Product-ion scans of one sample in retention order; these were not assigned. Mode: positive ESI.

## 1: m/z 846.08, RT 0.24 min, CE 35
mass_to_charge = [242.08];
y = [1.000];

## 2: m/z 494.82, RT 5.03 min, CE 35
mass_to_charge = [174.35,199.09,248.16,262.18,263.46,273.31,275.15,296.66,314.01,393.34,404.91,407.16,407.87,409.18,420.70,425.23,431.00,432.59,435.19,437.22,439.37,449.98,451.12,453.78,459.08,464.91,465.58,466.45,467.87,471.26,472.26,473.05,474.02,474.95,477.17,485.53];
y = [0.014,0.022,0.014,0.019,0.035,0.036,0.019,0.011,0.027,0.017,0.041,0.011,0.022,0.038,0.059,0.015,0.011,0.013,0.019,0.024,0.021,0.017,0.026,1.000,0.024,0.012,0.019,0.018,0.012,0.059,0.014,0.020,0.040,0.015,0.035,0.019];

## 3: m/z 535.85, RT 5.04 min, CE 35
mass_to_charge = [176.43,196.23,218.08,232.90,239.95,240.59,243.46,260.99,262.19,284.21,306.07,328.05,350.29,354.17,372.21,394.53,409.35,416.33,430.38,445.02,462.10,469.40,482.87,490.00,493.77,499.82,506.24,513.23,514.18,517.71,518.34,519.35,520.52,522.05,524.83,526.43];
y = [0.112,0.108,0.103,0.130,0.102,0.089,0.130,0.110,0.176,0.163,0.251,0.093,0.181,0.127,0.144,0.094,0.107,0.088,0.103,0.106,0.117,0.194,0.216,0.110,0.137,0.209,0.088,1.000,0.431,0.293,0.554,0.105,0.094,0.139,0.083,0.369];

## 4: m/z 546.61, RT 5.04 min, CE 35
mass_to_charge = [176.87,199.05,207.48,241.90,265.09,273.68,286.88,305.48,317.74,320.71,326.51,344.16,347.27,384.38,431.99,441.41,459.26,468.28,477.53,492.00,500.25,502.26,505.13,509.30,513.92,515.87,518.22,520.26,525.11,525.95,528.46,530.90,532.31,533.56,534.96,536.02];
y = [0.244,0.721,0.332,0.209,0.597,0.448,0.275,0.522,0.267,0.437,0.362,0.461,0.266,0.315,0.337,0.269,0.218,0.271,0.222,0.275,0.406,0.213,1.000,0.281,0.342,0.181,0.629,0.537,0.445,0.638,0.219,0.980,0.180,0.386,0.245,0.281];

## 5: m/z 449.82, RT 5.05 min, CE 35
mass_to_charge = [159.55,204.97,209.14,238.97,247.28,252.34,277.14,297.08,312.51,317.97,354.69,359.38,360.10,362.69,364.48,371.05,372.15,388.10,388.77,402.36,405.03,407.36,408.37,419.28,420.72,421.58,422.46,426.07,427.08,429.00,431.28,431.97,432.89,434.08,438.03,440.77];
y = [0.105,0.094,0.087,0.117,0.472,0.131,0.094,0.094,0.081,0.091,0.137,0.296,0.238,0.150,0.169,0.108,0.115,0.116,0.245,0.101,0.706,0.230,0.764,0.409,0.239,0.122,0.213,0.711,0.080,0.191,0.243,0.149,0.207,0.189,0.460,1.000];

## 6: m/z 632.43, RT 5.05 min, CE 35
mass_to_charge = [248.92,262.79,393.17,445.18,471.32,548.68,585.90,596.54,613.52,623.11,625.60];
y = [0.235,0.428,0.569,0.272,0.345,0.646,0.694,1.000,0.625,0.330,0.409];

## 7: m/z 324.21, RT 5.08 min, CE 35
mass_to_charge = [212.10,268.10,306.06];
y = [0.035,1.000,0.014];

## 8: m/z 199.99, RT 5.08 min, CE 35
mass_to_charge = [82.85,111.87,121.85,126.03,128.04,151.94,153.95,158.88,164.01,172.02,176.82,181.98];
y = [0.013,0.012,0.010,0.021,0.011,0.011,0.028,1.000,0.014,0.078,0.018,0.147];

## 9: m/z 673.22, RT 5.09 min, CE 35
mass_to_charge = [626.72];
y = [1.000];

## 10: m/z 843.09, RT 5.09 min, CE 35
mass_to_charge = [771.42,806.76,815.89,824.90,837.68];
y = [0.190,0.127,0.178,1.000,0.542];

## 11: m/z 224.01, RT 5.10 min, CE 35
mass_to_charge = [80.42,90.75,101.81,122.93,125.99,127.97,134.08,137.01,137.87,139.93,145.92,148.16,150.07,150.91,151.99,156.04,162.02,163.95,168.05,176.11,178.06,179.18,179.89,181.04,182.02,182.92,188.06,193.94,195.05,196.09,200.77,205.40,206.07,207.01,208.04,209.18];
y = [0.019,0.018,0.018,0.077,0.022,0.047,0.299,0.024,0.049,0.027,0.030,0.043,0.076,0.029,0.039,0.028,0.101,0.049,0.023,0.089,0.164,0.020,0.071,0.036,0.614,1.000,0.026,0.019,0.037,0.245,0.058,0.048,0.567,0.093,0.103,0.022];

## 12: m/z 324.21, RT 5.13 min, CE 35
mass_to_charge = [212.08,268.11,305.89];
y = [0.030,1.000,0.011];

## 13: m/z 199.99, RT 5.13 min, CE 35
mass_to_charge = [83.06,97.98,112.05,125.96,136.00,139.14,151.91,154.04,156.02,158.83,163.96,172.09,176.84,182.08];
y = [0.014,0.013,0.013,0.029,0.011,0.012,0.013,0.029,0.012,1.000,0.016,0.064,0.016,0.146];

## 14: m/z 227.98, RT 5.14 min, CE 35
mass_to_charge = [83.89,101.86,110.97,149.10,150.07,153.99,163.94,167.85,172.09,179.97,181.33,181.96,183.98,185.10,186.16,186.84,192.17,198.09,200.07,204.94,207.22,207.95,209.17,210.02];
y = [0.021,0.012,0.020,0.014,0.012,0.021,0.029,0.014,0.013,0.018,0.017,0.240,0.032,0.052,0.136,1.000,0.013,0.014,0.160,0.020,0.017,0.015,0.037,0.195];

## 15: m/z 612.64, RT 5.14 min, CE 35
mass_to_charge = [350.54,355.00,355.99,358.35,360.37,402.79,450.22,492.24,507.88,512.68,525.56,550.64,568.78,576.54,589.50,595.06,596.35,612.76];
y = [0.101,0.101,0.441,0.379,0.101,0.063,0.130,0.357,0.195,0.327,0.148,0.141,0.071,0.199,1.000,0.335,0.153,0.269];

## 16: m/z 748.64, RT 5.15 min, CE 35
mass_to_charge = [634.61,666.32,701.80,702.89,705.10,707.73,712.69,720.99,730.62,733.72];
y = [0.166,0.133,0.300,0.152,0.302,0.178,0.527,0.431,0.118,1.000];

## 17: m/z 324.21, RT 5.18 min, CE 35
mass_to_charge = [212.06,268.14,306.16];
y = [0.033,1.000,0.013];

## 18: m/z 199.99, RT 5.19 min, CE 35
mass_to_charge = [82.87,83.90,110.98,111.97,121.02,121.83,124.72,125.96,140.93,151.95,154.02,158.79,164.00,172.04,176.83,182.00,182.90];
y = [0.013,0.015,0.018,0.015,0.011,0.015,0.014,0.025,0.013,0.015,0.025,1.000,0.010,0.052,0.015,0.144,0.011];

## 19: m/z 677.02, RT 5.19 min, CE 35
mass_to_charge = [333.18,351.16,478.84,497.28,620.87,632.47,655.19,656.71,658.85];
y = [0.172,0.135,0.163,0.254,0.155,0.304,0.258,0.316,1.000];

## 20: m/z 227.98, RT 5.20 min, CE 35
mass_to_charge = [110.89,153.94,163.86,168.01,179.98,182.02,184.00,185.06,186.77,199.37,200.11,204.86,207.51,209.26,210.04];
y = [0.018,0.017,0.017,0.020,0.013,0.118,0.023,0.013,1.000,0.013,0.095,0.020,0.014,0.025,0.130];

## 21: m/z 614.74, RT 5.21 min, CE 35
mass_to_charge = [308.93,369.28,381.21,398.32,516.51,568.30,573.74];
y = [0.716,1.000,0.552,0.436,0.759,0.216,0.407];

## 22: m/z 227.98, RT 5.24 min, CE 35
mass_to_charge = [83.78,95.96,110.90,129.33,154.12,163.95,182.09,183.89,185.03,186.30,186.94,191.11,192.05,200.09,204.81,207.49,209.37,210.06,211.06,214.49];
y = [0.015,0.014,0.012,0.010,0.011,0.013,0.178,0.026,0.038,0.160,1.000,0.011,0.013,0.087,0.022,0.012,0.020,0.186,0.015,0.011];

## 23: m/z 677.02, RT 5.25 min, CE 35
mass_to_charge = [597.11,604.50,613.31,619.12,630.79,636.03,646.15,658.90,667.28];
y = [0.173,0.496,0.479,0.151,1.000,0.290,0.813,0.073,0.950];

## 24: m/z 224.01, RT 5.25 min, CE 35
mass_to_charge = [80.74,83.93,94.97,109.84,121.81,122.89,132.03,134.01,144.13,145.97,148.09,149.94,152.99,153.97,155.98,161.86,164.16,165.14,166.24,173.12,175.98,177.31,178.06,180.01,180.93,181.97,182.93,188.03,194.02,195.11,196.09,200.78,205.99,206.96,208.03,224.08];
y = [0.034,0.014,0.015,0.023,0.028,0.030,0.041,0.267,0.023,0.024,0.020,0.093,0.026,0.052,0.064,0.167,0.047,0.023,0.025,0.017,0.064,0.039,0.191,0.055,0.033,0.542,1.000,0.036,0.025,0.027,0.176,0.101,0.672,0.252,0.169,0.019];

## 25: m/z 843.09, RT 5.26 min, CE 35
mass_to_charge = [758.56,804.00,813.73,819.32,824.58];
y = [0.598,0.933,0.868,0.647,1.000];

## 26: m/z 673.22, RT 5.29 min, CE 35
mass_to_charge = [268.10,479.87,603.47,626.72,631.72,633.59,636.63,652.73,655.14,664.71];
y = [0.256,0.279,0.613,0.117,0.359,1.000,0.117,0.376,0.179,0.341];

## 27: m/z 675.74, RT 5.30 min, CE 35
mass_to_charge = [601.92,613.57,628.43,648.18,654.39,660.63];
y = [0.269,0.541,1.000,0.614,0.438,0.658];

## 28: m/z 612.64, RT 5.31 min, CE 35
mass_to_charge = [283.33,315.23,354.89,357.20,371.01,376.10,396.29,535.94,565.58,566.63,572.85,577.18,582.57,584.77,589.70,596.21,607.76,608.75,612.64];
y = [0.283,0.296,0.236,0.342,0.221,0.271,0.144,0.376,0.327,0.526,0.604,1.000,0.289,0.513,0.892,0.573,0.251,0.434,0.466];

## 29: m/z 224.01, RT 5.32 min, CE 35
mass_to_charge = [91.05,94.88,108.88,122.10,123.92,125.83,127.98,133.89,135.09,137.02,146.01,148.97,149.93,151.98,153.93,155.82,161.12,162.02,163.98,165.59,167.89,172.91,174.04,175.89,177.95,180.07,181.97,182.93,188.01,190.90,194.17,195.99,200.77,205.98,206.98,208.01];
y = [0.022,0.028,0.021,0.031,0.016,0.041,0.066,0.237,0.037,0.028,0.036,0.032,0.098,0.037,0.027,0.037,0.017,0.077,0.072,0.020,0.024,0.028,0.016,0.069,0.103,0.044,0.504,1.000,0.037,0.024,0.031,0.302,0.068,0.626,0.196,0.171];

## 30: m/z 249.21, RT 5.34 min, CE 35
mass_to_charge = [96.83,100.85,114.81,116.93,132.73,134.70,158.63,161.15,172.24,172.99,174.92,175.81,178.98,189.01,191.17,192.95,203.03,204.59,206.14,206.92,207.85,208.84,220.81,222.12,228.19,230.91,231.96];
y = [0.016,0.051,0.339,0.172,0.015,0.021,0.021,0.010,0.073,1.000,0.086,0.043,0.013,0.036,0.015,0.033,0.098,0.027,0.037,0.028,0.081,0.026,0.104,0.037,0.013,0.124,0.011];

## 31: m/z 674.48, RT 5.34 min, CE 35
mass_to_charge = [335.38,489.20,616.67,655.15,657.13,674.68];
y = [0.144,0.297,0.202,0.150,0.363,1.000];

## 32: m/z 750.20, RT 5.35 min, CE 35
mass_to_charge = [723.47,732.60];
y = [0.540,1.000];

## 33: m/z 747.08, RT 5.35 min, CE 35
mass_to_charge = [433.19,683.33,721.86,732.52,739.54];
y = [0.316,0.290,1.000,0.590,0.461];

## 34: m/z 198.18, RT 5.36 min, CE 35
mass_to_charge = [66.87,68.84,70.90,71.81,76.77,78.94,80.92,82.89,84.91,85.93,90.83,92.87,94.93,95.91,96.92,99.91,106.90,108.90,110.97,114.01,120.98,123.00,124.08,124.98,128.05,138.00,138.97,141.98,151.96,156.08,156.92,163.06,169.06,170.07,179.93,181.05];
y = [0.107,0.554,0.178,0.140,0.059,0.199,0.422,0.781,0.147,0.303,0.060,0.396,0.314,0.054,0.814,0.284,0.403,0.102,0.286,0.257,0.487,0.123,0.083,0.224,0.315,0.122,0.061,0.108,1.000,0.292,0.327,0.178,0.063,0.763,0.793,0.089];

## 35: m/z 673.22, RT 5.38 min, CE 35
mass_to_charge = [309.18,365.25,392.26,424.19,606.22,626.85,631.56,636.73,649.86,654.63];
y = [0.306,0.367,0.111,0.590,1.000,0.982,0.786,0.901,0.903,0.884];

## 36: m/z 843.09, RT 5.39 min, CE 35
mass_to_charge = [725.07];
y = [1.000];

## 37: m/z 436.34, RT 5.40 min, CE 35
mass_to_charge = [148.87,166.95,171.25,256.16,263.34,278.82,319.21,346.38,354.50,363.75,372.84,390.91,391.52,394.91,396.03,415.37,419.14];
y = [0.057,0.015,0.020,0.037,0.028,0.050,0.010,0.083,0.045,0.025,0.020,1.000,0.027,0.025,0.037,0.052,0.020];

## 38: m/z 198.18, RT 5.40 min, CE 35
mass_to_charge = [66.81,68.87,70.90,71.87,78.90,80.93,82.88,83.90,85.88,92.85,94.91,96.44,97.05,99.84,102.07,106.94,109.03,110.19,110.86,113.95,121.00,124.06,124.99,128.04,135.08,136.95,138.02,139.02,142.07,152.00,156.02,156.84,163.17,169.99,180.06,181.18];
y = [0.211,0.441,0.139,0.296,0.252,0.502,1.000,0.094,0.362,0.613,0.484,0.380,0.971,0.352,0.097,0.565,0.177,0.157,0.406,0.372,0.750,0.237,0.265,0.429,0.183,0.098,0.147,0.176,0.128,0.993,0.281,0.423,0.094,0.867,0.969,0.178];

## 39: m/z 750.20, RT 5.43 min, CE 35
mass_to_charge = [654.26,681.44,707.52,708.62,722.83,727.65,741.46];
y = [0.203,0.285,0.249,0.163,0.092,0.943,1.000];

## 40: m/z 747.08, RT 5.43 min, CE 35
mass_to_charge = [700.69,701.83,710.59,734.33,738.86];
y = [0.822,0.669,0.342,0.525,1.000];

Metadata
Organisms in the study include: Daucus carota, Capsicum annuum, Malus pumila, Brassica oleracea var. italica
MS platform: LTQ-FT (Thermo Fisher Scientific)
This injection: tissue: peeled bulb; isolate: KDRI2022_SE62_KP012; organism: Allium cepa
Data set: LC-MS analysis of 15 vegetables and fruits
